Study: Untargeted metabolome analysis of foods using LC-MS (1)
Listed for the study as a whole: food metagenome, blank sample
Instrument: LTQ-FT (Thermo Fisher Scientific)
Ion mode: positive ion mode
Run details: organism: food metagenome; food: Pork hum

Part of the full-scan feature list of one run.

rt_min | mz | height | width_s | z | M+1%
12.24 | 324.059 | 4.8e5 | 31 | - | -
12.36 | 695.133 | 1.1e6 | 11 | - | -
12.36 | 714.183 | 5.9e5 | 15 | 1 | 27
12.36 | 692.202 | 3.2e5 | 15 | - | -
12.42 | 348.070 | 2.0e6 | 19 | 1 | 11
12.42 | 671.121 | 3.2e5 | 18 | - | -
12.49 | 367.121 | 6.6e5 | 36 | 1 | 13
12.56 | 705.205 | 3.3e5 | 22 | - | -
12.56 | 361.074 | 2.6e5 | 22 | - | -
12.67 | 364.065 | 4.5e5 | 14 | - | -
12.73 | 712.111 | 8.9e5 | 11 | - | -
12.73 | 687.139 | 4.6e5 | 11 | - | -
12.73 | 715.167 | 4.5e5 | 29 | 1 | 24
12.79 | 693.185 | 2.0e6 | 22 | 1 | 26
12.79 | 719.082 | 1.4e6 | 22 | 1 | 26
12.79 | 1067.131 | 8.2e5 | 22 | 1 | 41
12.79 | 531.133 | 3.3e5 | 22 | - | -
12.79 | 735.055 | 2.6e5 | 22 | - | -
12.84 | 697.100 | 2.5e7 | 18 | 1 | 26
12.84 | 349.054 | 7.0e6 | 22 | 1 | 11
12.84 | 1045.147 | 3.8e6 | 18 | 1 | 38
12.84 | 1393.199 | 9.2e5 | 14 | 1 | 48
12.84 | 882.114 | 4.7e5 | 14 | 2 | 65
12.90 | 371.036 | 4.1e5 | 25 | - | -
12.96 | 613.158 | 6.7e5 | 15 | - | -
12.96 | 961.206 | 2.9e5 | 15 | - | -
12.96 | 219.134 | 2.8e5 | 11 | - | -
13.03 | 581.160 | 3.2e5 | 15 | - | -
13.09 | 428.261 | 3.8e5 | 15 | - | -
13.15 | 528.133 | 2.6e5 | 12 | - | -
13.28 | 348.070 | 1.1e6 | 13 | - | -
13.35 | 653.111 | 1.4e6 | 13 | - | -
13.42 | 308.091 | 3.2e6 | 12 | - | -
13.42 | 204.123 | 1.7e6 | 12 | - | -
13.42 | 247.128 | 4.6e5 | 12 | - | -
13.42 | 654.092 | 2.5e5 | 31 | - | -
13.49 | 182.081 | 6.3e5 | 11 | - | -
13.49 | 964.819 | 3.1e5 | 15 | - | -
13.49 | 517.714 | 2.7e5 | 19 | - | -
13.56 | 670.089 | 2.9e5 | 22 | - | -
